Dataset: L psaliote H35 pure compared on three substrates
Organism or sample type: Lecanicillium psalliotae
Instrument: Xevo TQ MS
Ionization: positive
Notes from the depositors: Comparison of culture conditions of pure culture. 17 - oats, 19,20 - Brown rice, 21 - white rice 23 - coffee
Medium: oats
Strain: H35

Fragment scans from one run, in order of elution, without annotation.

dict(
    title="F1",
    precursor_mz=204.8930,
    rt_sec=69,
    data={
    97.973: 0.176,
    120.964: 0.120,
    138.966: 0.184,
    140.947: 0.144,
    156.971: 0.280,
    164.897: 0.164,
    164.977: 0.317,
    166.957: 0.494,
    167.015: 0.124,
    168.950: 0.476,
    169.007: 0.304,
    169.022: 0.266,
    181.020: 0.132,
    187.017: 1.000,
    187.037: 0.180,
    187.054: 0.207,
    189.032: 0.268,
    190.990: 0.124
}
)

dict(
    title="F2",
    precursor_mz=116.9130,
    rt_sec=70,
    data={
    61.917: 0.375,
    82.043: 0.493,
    100.026: 0.360,
    102.013: 1.000
}
)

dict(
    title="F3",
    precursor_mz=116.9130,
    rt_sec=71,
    data={
    60.988: 0.248,
    90.038: 0.165,
    96.045: 0.173,
    102.011: 1.000
}
)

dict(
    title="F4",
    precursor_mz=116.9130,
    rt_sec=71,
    data={
    102.014: 1.000,
    103.007: 0.248,
    115.060: 0.122
}
)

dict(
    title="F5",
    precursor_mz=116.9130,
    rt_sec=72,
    data={
    54.975: 0.232,
    60.987: 0.275,
    74.098: 0.248,
    102.014: 1.000,
    102.050: 0.574
}
)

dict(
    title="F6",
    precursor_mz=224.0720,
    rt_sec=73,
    data={
    97.969: 1.000,
    121.007: 0.095,
    124.897: 0.094,
    137.966: 0.198,
    139.995: 0.112,
    141.959: 0.303,
    142.909: 0.236,
    143.025: 0.238,
    165.056: 0.181,
    178.966: 0.125,
    183.934: 0.298,
    184.015: 0.110,
    186.943: 0.231,
    187.016: 0.412,
    194.867: 0.101,
    204.951: 0.105,
    204.978: 0.088,
    208.032: 0.235
}
)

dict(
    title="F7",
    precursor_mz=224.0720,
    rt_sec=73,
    data={
    83.056: 0.162,
    93.071: 0.266,
    97.969: 1.000,
    100.928: 0.177,
    113.967: 0.141,
    138.976: 0.281,
    141.960: 0.650,
    142.905: 0.475,
    142.921: 0.310,
    145.927: 0.162,
    166.957: 0.189,
    183.022: 0.337,
    183.931: 0.147,
    183.941: 0.139,
    187.023: 0.393,
    205.080: 0.162,
    206.003: 0.166,
    207.034: 0.249
}
)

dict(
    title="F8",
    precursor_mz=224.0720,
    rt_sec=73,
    data={
    93.069: 0.135,
    97.969: 1.000,
    137.964: 0.365,
    138.971: 0.120,
    141.940: 0.189,
    141.959: 0.505,
    142.909: 0.297,
    142.962: 0.147,
    143.032: 0.118,
    164.981: 0.177,
    166.959: 0.170,
    168.950: 0.155,
    169.007: 0.159,
    183.026: 0.152,
    183.934: 0.272,
    187.016: 0.579,
    206.003: 0.111,
    208.031: 0.144
}
)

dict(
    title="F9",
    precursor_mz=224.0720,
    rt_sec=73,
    data={
    97.969: 1.000,
    101.939: 0.120,
    124.895: 0.144,
    137.969: 0.271,
    138.975: 0.126,
    139.986: 0.152,
    140.960: 0.160,
    141.959: 0.347,
    142.906: 0.347,
    142.963: 0.123,
    165.051: 0.236,
    168.943: 0.153,
    169.008: 0.123,
    183.932: 0.246,
    184.959: 0.161,
    187.018: 0.228,
    207.035: 0.166,
    208.029: 0.150
}
)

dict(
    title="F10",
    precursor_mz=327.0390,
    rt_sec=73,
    data={
    61.920: 0.415,
    91.946: 0.251,
    105.077: 0.295,
    167.189: 0.391,
    172.862: 0.635,
    198.022: 0.242,
    202.868: 0.560,
    204.941: 0.594,
    208.997: 0.483,
    210.253: 0.295,
    221.898: 0.290,
    226.832: 0.357,
    239.012: 0.790,
    246.866: 0.942,
    252.083: 0.266,
    255.014: 0.328,
    271.150: 0.304,
    285.015: 1.000
}
)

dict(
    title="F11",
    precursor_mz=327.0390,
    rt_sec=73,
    data={
    97.066: 0.309,
    98.985: 0.280,
    172.862: 0.670,
    200.870: 0.252,
    202.871: 0.579,
    218.871: 0.526,
    226.873: 0.204,
    239.001: 0.366,
    246.849: 0.719,
    246.864: 1.000,
    252.881: 0.242,
    254.924: 0.237,
    267.995: 0.218,
    269.070: 0.641,
    271.143: 0.622,
    281.069: 0.328,
    282.054: 0.280,
    312.177: 0.423
}
)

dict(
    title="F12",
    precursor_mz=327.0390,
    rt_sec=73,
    data={
    125.088: 0.147,
    172.862: 0.795,
    193.034: 0.179,
    202.871: 0.328,
    228.102: 0.172,
    228.996: 0.239,
    229.932: 0.214,
    233.037: 0.288,
    239.005: 0.157,
    239.779: 0.147,
    246.863: 1.000,
    259.064: 0.193,
    262.173: 0.168,
    264.945: 0.165,
    273.947: 0.168,
    285.015: 0.239,
    285.176: 0.143,
    320.895: 0.232
}
)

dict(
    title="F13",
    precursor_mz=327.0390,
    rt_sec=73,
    data={
    98.984: 0.878,
    123.986: 0.177,
    140.009: 0.213,
    152.185: 0.206,
    154.073: 0.220,
    172.866: 0.267,
    195.868: 0.318,
    199.055: 0.177,
    200.965: 0.202,
    202.877: 0.786,
    239.017: 0.384,
    246.865: 1.000,
    253.998: 0.379,
    271.161: 0.470,
    284.945: 0.220,
    285.164: 0.206,
    288.025: 0.177,
    292.953: 0.649
}
)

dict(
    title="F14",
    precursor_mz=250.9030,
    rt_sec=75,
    data={
    122.974: 0.153,
    149.042: 0.165,
    156.982: 0.364,
    158.950: 0.145,
    160.959: 0.430,
    167.987: 0.153,
    183.931: 0.157,
    185.065: 0.186,
    204.956: 0.475,
    207.015: 0.322,
    209.043: 0.182,
    210.988: 0.136,
    211.059: 0.178,
    215.051: 0.223,
    226.078: 0.215,
    233.975: 0.302,
    234.002: 1.000,
    234.068: 0.269
}
)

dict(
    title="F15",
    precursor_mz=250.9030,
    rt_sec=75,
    data={
    105.036: 0.226,
    106.068: 0.154,
    116.971: 0.212,
    145.012: 0.159,
    149.016: 0.178,
    160.959: 0.986,
    169.897: 0.486,
    175.005: 0.163,
    183.941: 0.168,
    193.908: 0.274,
    197.044: 0.260,
    204.951: 1.000,
    205.020: 0.336,
    210.970: 0.375,
    211.059: 0.171,
    212.998: 0.202,
    222.964: 0.163,
    236.084: 0.212
}
)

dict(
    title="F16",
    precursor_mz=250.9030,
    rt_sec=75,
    data={
    160.959: 0.838,
    163.916: 0.324,
    166.127: 0.297,
    168.039: 0.288,
    169.004: 0.324,
    192.906: 0.487,
    193.910: 0.819,
    198.097: 0.324,
    204.952: 1.000,
    207.098: 0.315,
    207.978: 0.351,
    212.057: 0.306,
    222.959: 0.459,
    232.073: 0.432,
    233.059: 0.270,
    233.998: 0.478,
    235.035: 0.352,
    235.147: 0.459
}
)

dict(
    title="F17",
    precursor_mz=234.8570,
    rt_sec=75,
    data={
    56.058: 0.131,
    76.908: 0.292,
    127.160: 0.163,
    150.967: 0.160,
    157.043: 0.139,
    161.199: 0.131,
    166.962: 0.120,
    179.106: 0.147,
    184.156: 0.195,
    189.025: 0.133,
    192.969: 0.113,
    193.933: 0.222,
    194.955: 1.000,
    195.944: 0.284,
    196.974: 0.125,
    198.063: 0.132,
    219.988: 0.165,
    221.029: 0.117
}
)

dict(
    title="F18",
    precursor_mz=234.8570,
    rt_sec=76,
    data={
    125.023: 0.126,
    134.892: 0.191,
    141.123: 0.402,
    145.025: 0.149,
    150.993: 0.146,
    156.935: 0.133,
    158.994: 0.146,
    168.074: 0.137,
    170.006: 0.157,
    174.989: 0.108,
    175.925: 0.146,
    179.976: 0.126,
    189.044: 0.121,
    194.009: 0.191,
    194.953: 1.000,
    194.967: 0.288,
    195.932: 0.135,
    197.039: 0.142
}
)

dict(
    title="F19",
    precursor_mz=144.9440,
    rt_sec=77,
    data={
    60.986: 0.044,
    70.982: 0.039,
    74.920: 0.048,
    78.998: 0.346,
    86.020: 0.258,
    87.999: 0.046,
    88.982: 0.331,
    96.966: 0.034,
    98.872: 0.033,
    102.016: 0.059,
    102.954: 0.037,
    130.009: 1.000,
    142.001: 0.046
}
)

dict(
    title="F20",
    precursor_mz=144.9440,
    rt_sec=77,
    data={
    62.993: 0.039,
    78.997: 0.227,
    86.019: 0.244,
    88.982: 0.238,
    102.015: 0.154,
    102.022: 0.035,
    103.017: 0.054,
    103.953: 0.045,
    103.962: 0.039,
    104.025: 0.051,
    105.956: 0.047,
    120.045: 0.038,
    128.044: 0.032,
    130.008: 1.000,
    130.099: 0.120,
    130.967: 0.028,
    131.008: 0.041
}
)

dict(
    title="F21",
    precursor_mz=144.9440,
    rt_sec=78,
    data={
    60.989: 0.052,
    78.998: 0.394,
    86.018: 0.293,
    88.980: 0.466,
    97.003: 0.023,
    97.008: 0.057,
    102.014: 0.076,
    105.069: 0.026,
    105.956: 0.061,
    108.965: 0.025,
    120.027: 0.022,
    121.025: 0.065,
    121.040: 0.034,
    128.947: 0.036,
    130.009: 1.000,
    130.087: 0.022,
    131.014: 0.034,
    131.073: 0.065
}
)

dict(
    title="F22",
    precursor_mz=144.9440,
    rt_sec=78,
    data={
    78.998: 0.423,
    86.016: 0.120,
    86.023: 0.044,
    86.093: 0.039,
    88.980: 0.381,
    97.004: 0.035,
    102.015: 0.134,
    105.035: 0.024,
    105.957: 0.070,
    107.058: 0.023,
    121.027: 0.021,
    127.056: 0.026,
    130.009: 1.000,
    130.090: 0.082
}
)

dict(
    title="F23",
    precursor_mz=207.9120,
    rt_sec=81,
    data={
    83.974: 0.488,
    105.072: 0.343,
    125.017: 0.241,
    130.925: 0.397,
    135.043: 0.247,
    138.966: 0.767,
    143.027: 0.300,
    146.952: 0.295,
    148.982: 0.290,
    154.132: 0.365,
    158.971: 0.391,
    166.947: 0.599,
    169.010: 1.000,
    184.959: 0.297,
    184.974: 0.284,
    186.085: 0.407,
    190.993: 0.637,
    191.061: 0.375
}
)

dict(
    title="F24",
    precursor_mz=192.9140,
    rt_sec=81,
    data={
    50.032: 0.108,
    54.047: 0.143,
    68.940: 0.132,
    83.946: 0.066,
    90.123: 0.076,
    136.983: 0.079,
    154.991: 1.000,
    155.029: 0.062,
    163.869: 0.093,
    187.036: 0.059
}
)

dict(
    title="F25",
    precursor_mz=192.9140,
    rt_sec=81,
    data={
    107.010: 0.096,
    109.945: 0.118,
    109.955: 0.186,
    113.943: 0.320,
    118.969: 0.162,
    125.032: 0.100,
    125.070: 0.207,
    132.992: 0.105,
    135.009: 0.208,
    146.970: 0.155,
    151.964: 0.096,
    152.968: 0.107,
    154.990: 1.000,
    173.002: 0.234,
    174.151: 0.151,
    176.022: 0.127,
    177.047: 0.107,
    177.107: 0.145
}
)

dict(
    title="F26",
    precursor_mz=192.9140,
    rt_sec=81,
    data={
    72.938: 0.383,
    89.122: 0.116,
    109.952: 0.198,
    113.944: 0.106,
    118.974: 0.142,
    122.986: 0.175,
    125.076: 0.132,
    132.968: 0.178,
    132.993: 0.112,
    133.098: 0.096,
    136.080: 0.089,
    136.983: 0.112,
    147.118: 0.152,
    153.007: 0.101,
    154.989: 1.000,
    155.002: 0.292,
    176.954: 0.145,
    178.006: 0.099
}
)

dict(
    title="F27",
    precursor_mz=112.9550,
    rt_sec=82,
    data={
    50.177: 0.393,
    55.860: 0.440,
    59.198: 0.606,
    69.560: 0.385,
    70.138: 0.376,
    79.252: 0.652,
    80.270: 0.716,
    82.562: 0.541,
    87.699: 0.385,
    93.726: 0.395,
    101.019: 1.000,
    102.212: 0.652,
    105.722: 0.468,
    107.386: 0.413,
    108.450: 0.459
}
)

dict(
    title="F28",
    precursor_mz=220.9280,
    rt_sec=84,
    data={
    95.973: 0.109,
    97.971: 0.814,
    98.971: 0.149,
    113.964: 0.100,
    137.964: 0.135,
    138.997: 0.663,
    141.960: 0.306,
    146.970: 0.171,
    154.992: 0.193,
    165.984: 0.228,
    166.960: 0.131,
    178.957: 0.142,
    182.986: 1.000,
    183.934: 0.542,
    203.047: 0.112,
    204.036: 0.109,
    206.002: 0.134,
    207.032: 0.249
}
)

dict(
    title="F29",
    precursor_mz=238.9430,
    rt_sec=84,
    data={
    148.004: 0.079,
    148.984: 0.087,
    154.994: 0.169,
    156.957: 0.118,
    176.998: 0.225,
    182.988: 0.111,
    183.037: 0.128,
    183.932: 0.109,
    192.991: 0.206,
    197.005: 0.128,
    198.079: 0.089,
    198.981: 0.858,
    201.031: 0.235,
    210.970: 0.089,
    220.989: 1.000,
    221.986: 0.281,
    222.963: 0.733,
    222.983: 0.139
}
)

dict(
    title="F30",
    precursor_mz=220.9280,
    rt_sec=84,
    data={
    56.942: 0.104,
    93.064: 0.086,
    97.970: 0.613,
    134.968: 0.101,
    138.025: 0.087,
    138.998: 0.451,
    141.960: 0.218,
    142.907: 0.149,
    150.968: 0.150,
    163.004: 0.094,
    164.985: 0.205,
    178.957: 0.158,
    182.987: 1.000,
    183.932: 0.168,
    183.991: 0.100,
    205.018: 0.179,
    206.008: 0.086,
    207.031: 0.131
}
)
